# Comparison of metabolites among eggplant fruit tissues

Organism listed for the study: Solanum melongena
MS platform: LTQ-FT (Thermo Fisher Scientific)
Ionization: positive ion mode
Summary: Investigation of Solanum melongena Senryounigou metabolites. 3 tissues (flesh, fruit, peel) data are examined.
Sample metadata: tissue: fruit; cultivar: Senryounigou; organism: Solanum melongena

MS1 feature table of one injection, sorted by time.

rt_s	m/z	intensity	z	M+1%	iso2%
429	235.181	4.6e3	-	-	-
435	380.032	4.7e3	-	-	-
435	230.990	3.8e3	-	-	-
446	235.180	5.3e3	-	-	-
449	1140.658	6.5e3	-	-	-
467	1139.655	9.4e3	-	-	-
514	235.181	4.5e3	-	-	-
563	235.180	4.6e3	-	-	-
620	235.181	4.5e3	-	-	-
635	235.181	4.3e3	-	-	-
697	625.276	4.8e3	-	-	-
700	173.129	3.5e3	-	-	-
730	284.099	9.9e3	-	-	-
739	235.180	5.7e3	-	-	-
745	1119.729	4.6e3	-	-	-
757	538.128	4.4e3	-	-	-
769	286.092	5.3e3	-	-	-
792	1118.726	7.7e3	-	-	-
801	631.200	3.3e3	-	-	-
840	207.113	3.3e3	-	-	-
843	166.087	4.2e3	-	-	-
843	906.268	3.8e3	-	-	-
849	380.032	5.0e3	-	-	-
857	235.180	6.8e3	-	-	-
878	462.107	3.7e3	-	-	-
880	251.139	5.3e4	1	4	-
880	251.134	1.3e4	-	-	-
880	251.141	1.2e4	1	9	-
880	501.271	9.5e3	1	34	-
880	251.130	9.4e3	-	-	-
880	1139.654	8.4e3	1	55	-
880	252.143	6.7e3	-	-	-
880	125.568	3.9e3	-	-	-
883	251.135	1.2e4	-	-	-
883	251.132	8.6e3	-	-	-
883	251.145	3.7e3	1	30	-
885	631.199	4.5e3	-	-	-
898	235.181	7.1e3	-	-	-
901	380.032	5.4e3	-	-	-
906	235.144	1.7e4	1	7	-
906	235.146	3.6e3	-	-	-
906	235.142	3.4e3	-	-	-
931	354.118	3.8e3	-	-	-
934	603.219	4.1e3	1	37	-
936	660.171	4.1e4	1	26	-
936	660.187	5.3e3	-	-	-
942	298.097	7.8e3	-	-	-
944	265.155	6.4e3	-	-	-
947	448.194	7.6e3	-	-	-
947	444.141	5.3e3	-	-	-
955	517.156	5.9e3	-	-	-
957	235.136	5.0e3	-	-	-
960	235.144	6.0e4	1	13	-
960	235.140	1.2e4	-	-	-
960	235.146	1.1e4	-	-	-
960	469.318	4.1e3	-	-	-
962	236.147	4.7e3	-	-	-
970	518.251	7.1e3	-	-	-
975	810.918	1.4e4	-	-	-
975	472.245	5.0e3	-	-	-
981	235.180	8.0e3	-	-	-
983	603.218	1.0e4	-	-	-
994	265.148	5.1e3	-	-	-
994	604.222	3.8e3	-	-	-
996	265.155	6.6e4	-	-	-
996	810.416	1.9e4	1	34	-
996	265.157	1.0e4	-	-	-
996	265.152	8.8e3	-	-	-
1004	502.255	1.3e4	1	44	-
1004	840.319	1.1e4	1	38	10
1004	822.309	4.9e3	1	47	-
1004	821.325	3.5e3	1	42	65
1026	474.260	1.3e4	-	-	-
1026	603.218	8.4e3	1	35	-
1028	235.181	8.2e3	-	-	-
1031	472.245	5.7e3	-	-	-
1031	1012.252	4.0e3	-	-	-
1034	609.281	3.3e4	1	27	-
1034	235.180	1.4e4	1	16	-
1036	380.032	9.7e3	-	-	-
1046	829.396	3.3e3	-	-	-
1048	177.549	8.4e3	2	24	-
1050	356.088	4.8e3	-	-	-
1050	372.120	3.4e3	-	-	-
1052	726.243	6.8e3	1	53	86
1052	428.155	6.4e3	-	-	-
1052	355.120	4.4e3	-	-	-
1052	355.071	3.6e3	1	32	-
1054	355.102	3.6e5	1	18	2
1054	355.106	6.2e4	1	12	11
1054	355.094	5.3e4	1	17	-
1054	372.129	2.3e4	1	24	-
1054	177.549	1.6e4	2	12	-
1054	177.550	1.0e4	2	20	-
1054	177.551	8.3e3	2	24	-
1054	177.547	5.8e3	-	-	-
1054	177.546	4.8e3	-	-	-
1054	726.260	4.3e3	1	54	-
1057	726.224	4.8e4	1	49	12
1057	378.035	1.1e4	-	-	-
1057	709.197	1.1e4	1	35	-
1057	726.189	6.0e3	-	-	-
1057	177.545	4.1e3	-	-	-
1061	963.377	4.6e3	-	-	-
1061	469.245	3.6e3	-	-	-
1063	472.245	5.5e3	-	-	-
1073	504.270	2.5e4	1	36	-
1073	235.181	8.3e3	-	-	-
1073	504.253	3.6e3	-	-	-
1078	470.229	1.4e4	-	-	-
1078	829.196	4.1e3	-	-	-
1080	603.218	1.6e4	1	33	-
1085	707.181	2.7e4	1	51	20
1085	707.149	5.7e3	-	-	-
1085	707.193	5.5e3	1	31	95
1088	724.209	1.2e4	1	43	14
1088	707.115	3.6e3	1	37	-
1099	502.255	1.2e4	1	28	-
1099	355.102	5.9e3	-	-	-
1099	372.129	3.4e3	-	-	-
1106	235.180	1.1e4	-	-	-
1106	441.103	3.9e3	-	-	-
1117	473.166	5.0e3	-	-	-
1117	490.192	4.2e3	-	-	-
1117	603.219	3.8e3	-	-	-
1125	235.181	1.0e4	-	-	-
1130	499.255	3.6e3	1	36	-
1133	1155.369	7.6e3	-	-	-
1141	1069.362	1.1e4	-	-	-
1141	1069.696	9.5e3	-	-	-
1141	1070.029	6.9e3	-	-	-
1141	500.239	6.2e3	-	-	-
1143	406.113	2.2e4	-	-	-
1143	1227.391	8.2e3	1	66	-
1143	406.120	4.0e3	-	-	-
1151	707.182	8.0e3	1	41	-
1151	617.235	7.6e3	-	-	-
1151	822.309	4.1e3	-	-	-
1151	724.210	3.8e3	-	-	-
1164	380.032	7.1e3	-	-	-
1170	339.107	9.3e3	-	-	-
1175	884.501	3.6e4	1	49	16
1183	1299.330	8.2e3	1	59	-
1186	724.209	3.7e3	-	-	-
1190	785.321	6.9e4	-	-	-
1190	981.150	6.4e4	2	95	-
1190	785.121	6.2e4	1	29	-
1190	981.400	6.0e4	2	60	-
1190	785.522	4.7e4	-	-	-
1190	785.722	3.3e4	-	-	-
1190	980.899	3.1e4	-	-	-
1190	784.921	2.9e4	-	-	-
1190	785.922	2.4e4	-	-	-
1190	981.435	9.7e3	-	-	-
1190	785.345	9.6e3	-	-	-
1190	981.620	7.9e3	-	-	-
1190	981.969	5.9e3	-	-	-
1195	1227.392	4.3e3	-	-	-
1197	235.180	1.3e4	-	-	-
1197	799.528	9.2e3	-	-	-
1197	799.328	7.1e3	-	-	-
1200	707.182	1.1e4	1	63	-
1200	380.032	8.6e3	-	-	-
1200	1213.375	6.4e3	1	55	-
1200	724.209	5.1e3	-	-	-
1200	369.099	4.1e3	-	-	-
1202	369.118	2.9e4	-	-	-
1202	369.109	6.0e3	-	-	-
1202	369.124	4.6e3	-	-	-
1202	386.145	3.8e3	-	-	-
1202	369.104	3.8e3	-	-	-
1205	369.121	7.9e3	-	-	-
1212	540.947	3.4e3	-	-	-
1214	1241.322	6.6e3	1	56	-
1220	1348.380	5.9e3	-	-	-
1223	1299.329	1.9e4	1	71	32
1236	1227.390	1.2e4	-	-	-
1253	1299.329	9.8e3	1	59	28
1256	235.181	1.2e4	-	-	-
1256	595.166	9.0e3	-	-	-
1267	235.181	1.1e4	1	24	-
1272	235.180	1.2e4	1	21	-
1274	380.032	8.0e3	-	-	-
1279	517.135	5.9e3	-	-	-
1282	878.454	1.4e4	-	-	-
1289	235.180	1.3e4	-	-	-
1298	235.180	1.4e4	-	-	-
1298	380.032	8.6e3	-	-	-
1301	862.459	8.9e4	1	41	10
1301	862.487	1.1e4	1	40	-
1322	380.032	8.4e3	-	-	-
1325	517.134	7.6e4	1	27	3
1325	235.180	1.4e4	-	-	-
1325	499.123	6.3e3	-	-	-
1325	1050.288	4.6e3	-	-	-
1325	258.565	4.1e3	-	-	-
1327	885.535	8.1e3	-	-	-
1327	609.217	3.8e3	-	-	-
1329	884.500	2.1e5	1	50	15
1329	235.181	1.4e4	1	11	-
